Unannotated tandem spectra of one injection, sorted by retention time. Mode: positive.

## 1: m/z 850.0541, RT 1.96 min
162.9465 197
232.9024 201
233.9731 170
243.9107 146
245.9215 146
245.9472 67
297.0016 158
359.9292 237
391.9158 205
427.1232 99
431.9262 332
436.9692 115
460.9893 126
461.8695 146
563.9791 292
569.2468 229
635.9641 154
656.0961 150
675.9078 134
675.9852 91
676.0262 245
807.7462 126
807.7952 75
807.9860 999
808.9567 150
809.0078 454
809.0566 154
850.0517 383

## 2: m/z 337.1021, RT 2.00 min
336.8179 36
336.9130 43
336.9986 124
337.1013 999

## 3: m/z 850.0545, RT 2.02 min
140.0395 102
173.9684 123
228.9221 327
250.9143 110
258.9536 115
291.1043 316
299.8676 107
319.8929 193
338.9310 112
359.9476 123
382.9351 139
403.9340 142
409.0178 107
432.9253 147
448.9601 142
451.9469 115
481.0036 145
503.9159 129
504.2649 134
656.0006 110
675.9929 110
677.9672 112
807.8874 102
807.9954 999
808.8751 134
808.9310 110
808.9995 182
850.0635 525

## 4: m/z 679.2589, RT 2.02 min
169.0538 77
291.9871 44
337.0255 54
337.1030 364
349.0941 60
365.1344 999
365.9718 26
366.0342 59
366.0764 65
366.1301 313
367.0860 45
367.7570 27
385.1381 36
387.0829 74
435.6962 23
439.0909 59
527.1300 68
590.1749 47
597.9271 26
677.0968 60
677.3411 47

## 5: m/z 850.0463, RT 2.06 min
175.9748 199
183.0262 133
232.9177 148
237.9345 91
246.9974 115
251.1364 187
271.9265 145
299.9354 109
319.8815 33
320.8921 118
439.9865 87
451.9424 151
497.1952 124
563.9589 398
564.1398 133
675.9434 130
675.9808 78
695.9677 127
733.8145 72
807.6733 60
807.8289 57
807.9813 999
808.6907 72
808.9437 87
809.0247 100
809.0747 103
850.0399 362

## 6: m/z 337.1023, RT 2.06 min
264.0856 999
287.0776 870
313.2143 259
320.2972 796
335.2538 444

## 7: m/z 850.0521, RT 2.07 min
227.9124 174
248.9167 136
266.9726 127
277.9302 110
289.9448 96
316.1326 89
328.9749 80
338.9488 80
339.9434 96
340.9210 113
345.0700 96
350.9029 127
405.0251 110
451.9221 87
465.8688 87
471.9685 120
499.0983 77
499.1259 87
523.9580 80
583.1208 103
646.5779 98
655.8995 164
675.9467 98
807.8377 91
807.8990 143
807.9954 999
812.0494 134
850.0467 192

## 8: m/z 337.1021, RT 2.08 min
223.0985 107
337.1051 999

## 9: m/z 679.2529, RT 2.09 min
246.1140 60
289.0663 82
337.0207 102
337.0453 87
337.0938 390
337.4068 29
337.9691 29
338.1203 96
339.1247 76
341.9073 113
363.0817 44
365.1248 999
366.0883 106
366.1269 95
366.1573 206
372.0606 38
391.0535 98
392.0957 62
414.0861 80
467.1634 49
476.1766 86
521.1740 100
602.8903 33
679.2531 35

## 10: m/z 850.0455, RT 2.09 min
166.9393 114
185.9384 85
228.9122 97
245.9384 116
254.9703 109
262.9548 94
263.0788 111
297.9004 106
317.0963 87
321.9194 150
328.9465 87
359.0045 90
359.0392 104
431.9262 198
523.9503 128
563.9566 290
565.9124 104
574.0473 90
579.1061 116
583.7782 133
675.9890 123
695.9771 94
788.0115 106
807.6970 140
807.9091 90
807.9950 999
808.9841 133
810.0259 94

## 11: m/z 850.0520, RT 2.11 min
116.9080 125
175.9877 79
186.0184 83
225.0892 130
228.9201 90
258.9828 95
261.9102 121
269.1690 125
324.0801 130
335.9240 121
368.9210 97
369.0325 130
408.9971 97
411.9502 123
501.1540 81
543.9369 123
552.0377 134
614.9435 104
653.1658 95
675.8340 153
675.9849 109
676.8498 100
693.2340 83
695.9976 97
807.7816 86
807.9799 999
808.9005 125
809.0303 176

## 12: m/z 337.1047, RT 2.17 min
302.1466 886
335.1360 942
335.1717 999

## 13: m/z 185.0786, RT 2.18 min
125.0534 347
153.0563 208
154.0604 393
185.0781 999

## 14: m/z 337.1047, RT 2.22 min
179.0341 118
185.0843 49
213.0109 109
229.9920 76
264.9939 51
291.1088 89
303.8045 76
337.1062 999

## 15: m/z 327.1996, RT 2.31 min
109.0893 323
123.0490 323
130.0848 335
133.0890 999
177.1042 565
211.0773 186
239.1226 403
283.1638 192
284.0197 211
325.1773 323
325.4042 124

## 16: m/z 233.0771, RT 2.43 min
171.0573 131
179.1068 201
214.1330 34
233.0780 999

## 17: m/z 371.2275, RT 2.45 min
89.0632 369
107.0710 337
133.0869 999
151.0953 165
177.0826 318
177.1044 706
187.0943 261
219.0910 344
221.1310 350
227.1597 274
229.0771 318
238.1312 293
259.2449 395
285.0626 261
291.1191 331
310.1494 216
335.1292 350
353.0410 95
353.2167 407
355.1042 388
368.8611 414

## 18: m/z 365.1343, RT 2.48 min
169.0495 75
175.0875 105
183.1064 63
212.0312 52
229.0808 41
241.0888 52
256.9992 32
262.1159 72
287.1920 81
302.0649 40
302.3276 70
347.1213 69
361.8134 52
362.2583 37
365.1299 999

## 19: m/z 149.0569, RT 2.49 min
105.0066 81
105.0370 245
149.0584 999

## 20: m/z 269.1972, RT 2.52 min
112.0853 429
113.0890 87
125.0999 124
129.0536 92
139.0795 78
211.0702 68
223.0833 75
229.2065 44
239.0855 80
247.0717 87
251.1981 59
269.1973 999

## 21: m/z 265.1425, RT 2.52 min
147.0757 413
148.0846 771
159.0709 999
176.0431 467
192.1411 815
193.0961 706
194.0794 434
256.8251 141

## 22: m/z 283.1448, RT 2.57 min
93.0737 591
106.0334 432
130.1013 439
139.1371 367
141.0867 439
143.0683 535
153.0997 288
155.1331 407
167.1357 527
171.1423 400
175.1131 367
177.1483 88
179.0995 559
191.1034 424
199.1758 192
208.0845 567
227.1928 216
241.1962 288
247.1535 320
247.2444 391
263.2411 352
265.1317 88
265.1603 479
265.2529 999
267.1233 320
267.1564 136
281.1517 695

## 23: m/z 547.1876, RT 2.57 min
163.0707 267
201.0761 206
211.1549 210
233.0742 566
235.0966 166
250.1021 283
252.1387 154
271.0873 121
277.0799 222
283.1357 194
291.1218 186
298.1663 299
300.1423 178
311.1893 202
325.1704 194
333.1417 186
336.8845 247
337.0272 299
337.1010 999
337.3141 190
338.1029 445
339.1006 158
342.1167 174
365.1206 146
374.1043 206
415.2579 146
499.1084 146
544.1318 133

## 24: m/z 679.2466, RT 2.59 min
163.0680 90
181.0450 98
243.1015 97
263.9965 65
265.0925 70
303.0882 61
333.9079 44
336.3337 48
337.0522 94
337.1069 738
338.0957 160
339.1357 55
341.2975 71
347.1193 81
347.1531 70
365.0778 163
365.1334 999
366.0909 65
366.1369 633
367.1355 100
369.2264 47
445.2336 46
497.0889 74
515.1860 52
591.0253 43
599.2139 78
644.0607 66
677.1672 43

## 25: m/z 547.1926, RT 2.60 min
166.9780 72
189.0453 88
213.1608 70
214.0896 94
232.1155 109
233.0786 217
234.0784 64
235.0301 72
245.0668 90
251.1384 82
267.1346 94
281.1359 149
283.0247 70
304.1120 74
305.1456 117
336.3361 84
337.0153 70
337.0531 103
337.1039 999
338.0860 197
349.1421 105
365.1408 121
418.1218 84
449.1918 70
458.1061 84
475.2352 82
479.2284 78
486.1400 80

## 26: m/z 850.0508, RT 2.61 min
175.9903 233
193.9878 113
246.9224 185
248.9140 120
257.1447 155
267.0379 98
288.0061 108
297.1505 118
305.0867 98
319.9264 253
324.9195 120
359.9449 130
368.8996 148
451.9380 115
468.0405 105
479.9965 103
495.9582 100
563.9452 160
565.9881 118
569.0535 135
585.9521 148
590.3235 125
675.9293 238
807.8405 158
807.9569 626
808.0034 999
808.9800 230
809.0703 100

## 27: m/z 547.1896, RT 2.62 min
220.0904 69
233.0736 180
235.0959 99
242.1633 74
245.0480 91
247.9205 64
257.1811 136
261.0723 81
285.0887 79
305.2079 92
310.1172 64
317.1418 81
319.0582 81
323.9964 59
329.0621 77
337.0204 66
337.1091 999
338.0948 163
338.1162 158
339.0869 67
339.1185 66
339.1390 61
349.1538 69
365.0605 82
371.1862 74
377.1054 62
490.1820 99
526.1525 84

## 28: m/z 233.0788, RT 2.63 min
203.0583 109
233.0775 999

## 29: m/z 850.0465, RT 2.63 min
149.0529 136
163.0486 151
175.0468 185
205.1226 134
208.9605 136
228.9042 197
260.9351 141
279.1375 109
297.1695 141
316.0735 112
317.9374 117
319.8670 158
319.9284 175
389.9710 119
411.1730 165
431.9523 143
510.3023 129
543.9638 158
563.9645 265
581.2089 141
655.9923 122
675.9855 124
802.0685 182
807.9731 999
808.0310 496
808.9183 156
809.0309 129
847.1001 114

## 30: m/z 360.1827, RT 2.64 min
109.1014 251
127.0600 212
163.0792 999
174.0627 239
181.0790 243
186.0591 150
192.0091 189
199.0401 150
258.1077 147
259.1184 243
286.1983 150
318.0106 316
342.1533 116
342.1938 274
343.1375 66
347.1267 193

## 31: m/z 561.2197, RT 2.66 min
167.0353 73
175.0800 64
186.0488 91
193.0669 81
195.0411 68
213.0334 64
213.0542 73
217.0811 62
227.0125 89
231.0544 305
232.0615 112
243.0508 64
249.0395 163
249.0653 143
250.0724 94
254.0724 77
271.0678 64
330.9527 70
337.0933 90
353.1044 73
371.1314 68
386.0570 67
387.1322 999
388.1382 175
389.1643 87
403.1163 64
495.1299 73
546.3199 64

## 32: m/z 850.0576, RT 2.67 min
167.0310 101
175.9905 103
181.0450 95
201.0832 131
226.9054 131
231.9392 89
286.0901 95
289.1431 107
299.1272 95
307.1538 116
319.9276 139
361.1615 86
380.9771 89
386.1417 112
419.0674 86
434.9546 141
477.1852 108
543.9493 145
583.9864 110
635.9955 88
671.2961 91
675.9882 225
807.8212 93
807.9215 373
807.9894 999
808.9202 175
808.9956 175
810.0151 101

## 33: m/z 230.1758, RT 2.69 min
106.9028 165
129.0769 240
184.1642 999
188.1145 109
212.0783 101
213.0782 176

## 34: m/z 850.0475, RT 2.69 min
175.9918 125
216.0587 125
230.9363 117
238.9203 117
251.1057 139
315.9363 110
324.0773 110
345.0404 154
359.9597 190
383.0548 98
390.1030 117
392.9479 103
444.1782 139
460.1266 105
523.9408 100
564.1783 300
565.3624 130
566.9664 105
655.9736 147
676.0034 190
695.9272 161
715.3112 134
807.9688 999
808.0057 999
808.0764 107
808.9044 100
809.0090 178
850.0367 508

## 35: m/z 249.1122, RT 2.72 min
131.0911 336
144.0453 258
153.0651 215
159.0689 491
159.0853 306
167.0407 211
169.0679 293
170.0725 297
171.0776 211
173.0484 250
173.0664 357
185.0563 185
185.0766 224
185.1160 237
186.0460 181
187.0751 999
188.0721 245
189.0840 301
191.0352 254
200.0554 176
205.0883 271
207.0573 215
216.0806 323
220.0644 306
220.1099 198
221.0712 319
223.0864 198
231.0962 297

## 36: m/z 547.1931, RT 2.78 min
147.0433 103
189.0214 89
189.0798 99
206.1133 83
207.1281 105
227.1828 56
233.0751 86
237.0923 66
248.1723 73
249.1121 77
259.1262 49
275.0952 69
293.0340 59
321.1379 75
337.0642 258
337.1024 999
338.1068 337
339.2298 56
413.1292 50
415.1706 59
416.1851 72
509.1364 66
528.2097 67
532.0378 53
534.1890 53
544.1688 72
545.2281 55
545.2925 66

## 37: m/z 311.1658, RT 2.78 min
108.0442 309
109.1034 329
112.0907 354
123.0619 341
141.0373 226
155.1023 470
193.1316 303
210.0724 277
219.0955 496
220.0923 354
223.0794 361
223.1107 329
233.1308 251
246.1014 483
249.0967 142
249.1414 251
251.1329 412
259.1093 271
268.1768 329
269.1269 193
275.1025 206
277.1053 502
293.1010 226
293.1508 999
293.2017 341
295.1133 168
295.1613 393
309.1149 709

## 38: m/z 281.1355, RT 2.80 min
123.1049 189
125.0474 263
141.1180 236
165.0923 172
173.0824 155
199.1681 196
205.1275 155
245.1093 230
245.2234 192
247.2380 175
264.2360 277
265.1446 125
265.2499 213
281.1367 999

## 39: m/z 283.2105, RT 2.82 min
97.0345 11
99.0391 13
105.0234 13
112.0874 359
113.0710 24
141.0919 17
143.0882 21
161.0844 12
165.0901 14
169.0099 14
181.0818 14
183.1082 18
186.9741 15
201.0641 22
201.1331 13
204.1130 12
211.0649 18
218.1537 11
225.0340 13
233.0697 18
265.1129 12
265.1432 19
265.2081 20
265.2566 20
266.1603 17
266.1896 32
267.1272 15
283.2116 999

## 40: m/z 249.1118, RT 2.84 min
98.0737 362
129.0677 308
153.0703 351
159.0845 529
160.0753 254
161.0914 675
171.0796 534
173.0634 356
185.0584 329
187.0413 275
187.0760 999
188.0770 313
189.0655 329
189.0928 335
190.0904 367
193.0907 297
198.0681 308
198.0882 319
199.0688 286
200.0730 437
204.0700 621
206.0602 308
207.0948 346
216.0807 270
217.0666 254
219.0819 518
220.0968 297
221.1242 540

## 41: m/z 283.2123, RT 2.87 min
112.0886 359
123.0231 102
123.0457 156
148.9415 69
164.1455 40
169.0954 59
181.0509 55
189.0932 25
219.0160 50
223.0981 36
226.1115 44
247.0643 47
247.2387 37
248.1140 48
264.0997 38
269.8062 18
283.2100 999

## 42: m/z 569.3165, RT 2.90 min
178.0266 174
217.0278 162
249.1096 307
277.1568 153
281.1138 195
283.0794 130
285.1190 130
286.0897 106
286.1708 227
291.1010 127
297.1208 171
306.1406 174
309.1321 171
313.0789 124
330.1484 121
337.0417 130
337.0952 150
343.0620 112
371.0987 112
399.0950 118
403.0547 153
455.2919 112
494.2643 150
551.1052 165
551.1881 103
552.2679 109
566.2863 112
569.3231 999

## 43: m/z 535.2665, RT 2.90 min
109.1063 138
180.0771 87
193.1535 254
211.1728 999
212.1550 241
217.0714 128
219.0603 98
243.0218 72
275.1084 143
287.0956 106
295.1364 85
311.1410 74
324.1254 115
335.1342 122
337.0439 79
337.0773 181
337.1282 72
339.1325 77
340.0560 85
345.0667 83
351.1261 87
356.9849 107
365.0668 77
373.1855 132
377.1382 79
386.1483 104
532.2217 79
533.1918 77

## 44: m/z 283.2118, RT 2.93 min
97.0673 143
107.0814 112
112.0771 118
112.0888 243
115.1016 221
152.1031 156
165.1321 187
168.0894 184
185.1541 165
192.1067 62
195.1346 156
207.0634 134
209.0420 152
210.1736 40
223.1227 100
231.1414 149
236.1302 202
247.1025 218
247.2306 243
249.1373 196
252.1286 202
265.1027 165
265.2524 246
266.1216 352
281.1396 125
283.2139 999

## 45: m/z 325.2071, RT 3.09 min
100.0695 475
123.0216 689
125.0620 689
132.1026 659
149.0508 592
152.9909 728
171.0739 495
181.0494 456
186.1591 553
188.8120 582
199.0990 514
217.0784 543
223.1498 630
227.1229 659
237.1116 533
253.1684 456
271.0993 446
274.1738 485
280.1443 543
291.1723 882
295.1184 630
295.1820 553
306.1259 446
307.1408 824
307.1629 854
307.2064 514
323.1628 766
323.1959 999

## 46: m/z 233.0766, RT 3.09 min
123.1156 108
133.1049 47
143.1149 84
163.0608 66
173.0887 76
174.0592 86
179.1235 80
186.0960 75
215.0135 20
215.1355 39
216.1070 70
217.0971 55
233.0786 999

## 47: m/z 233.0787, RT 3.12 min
133.1026 186
157.0829 98
186.1299 103
214.0906 66
215.0699 105
215.1236 118
216.0996 98
216.1244 115
223.0876 122
226.9971 113
233.0765 999

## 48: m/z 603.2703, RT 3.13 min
167.0496 75
181.0490 113
209.0660 106
227.0521 181
232.0613 71
245.0738 245
255.0851 173
257.1335 74
261.0448 101
261.1190 94
263.0771 197
287.2535 94
291.1325 118
304.0347 72
319.2053 91
327.1838 75
337.1019 92
338.0449 83
365.1345 336
374.2040 84
395.2027 133
415.1055 181
415.1659 999
416.1713 149
417.1447 76
442.2540 96
523.2009 89
569.2079 96

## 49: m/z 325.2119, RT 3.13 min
125.0993 204
163.0471 204
167.1181 401
173.0788 261
181.0475 255
194.1143 356
209.1314 369
211.0643 255
211.1426 484
227.2049 286
239.1530 293
247.0359 299
251.0492 261
259.1435 229
265.2466 229
268.2200 280
284.0013 426
284.0720 318
289.1441 286
289.1916 274
291.1553 528
295.0498 223
295.1367 235
299.1267 242
303.9766 261
307.1945 999
308.1608 560
323.1360 324

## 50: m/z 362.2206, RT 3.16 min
89.0575 162
105.0296 150
151.0461 109
161.0548 133
163.0348 224
163.0770 999
172.1337 125
174.0824 179
188.1067 101
195.0702 113
200.1023 123
217.0698 133
217.0948 111
217.1150 130
233.0709 186
246.0909 145
252.1715 104
273.1745 128
274.2138 116
283.1428 113
294.0330 109
302.2199 111
327.2003 195
335.0783 121
343.1201 104
344.1208 179
345.1818 340
360.1393 188

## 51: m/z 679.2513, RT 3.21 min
125.0617 29
137.0569 34
163.0443 34
181.1154 38
183.1176 32
221.0737 28
235.0909 36
243.0708 38
291.0605 28
293.1849 36
294.1371 28
307.1180 34
315.0415 31
319.1176 34
335.0645 32
336.1563 71
337.0423 71
337.1032 436
338.1057 107
365.0762 61
365.1337 999
366.1371 105
367.1087 29
367.1398 60
394.1857 29
495.2507 29
576.1260 37
597.9500 42

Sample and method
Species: Homo sapiens
Acquired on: maXis
Treatment: decomposition of donor body outdoors
Clinical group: deceased
Extract: 80% methanol
Material: skin swab
Method: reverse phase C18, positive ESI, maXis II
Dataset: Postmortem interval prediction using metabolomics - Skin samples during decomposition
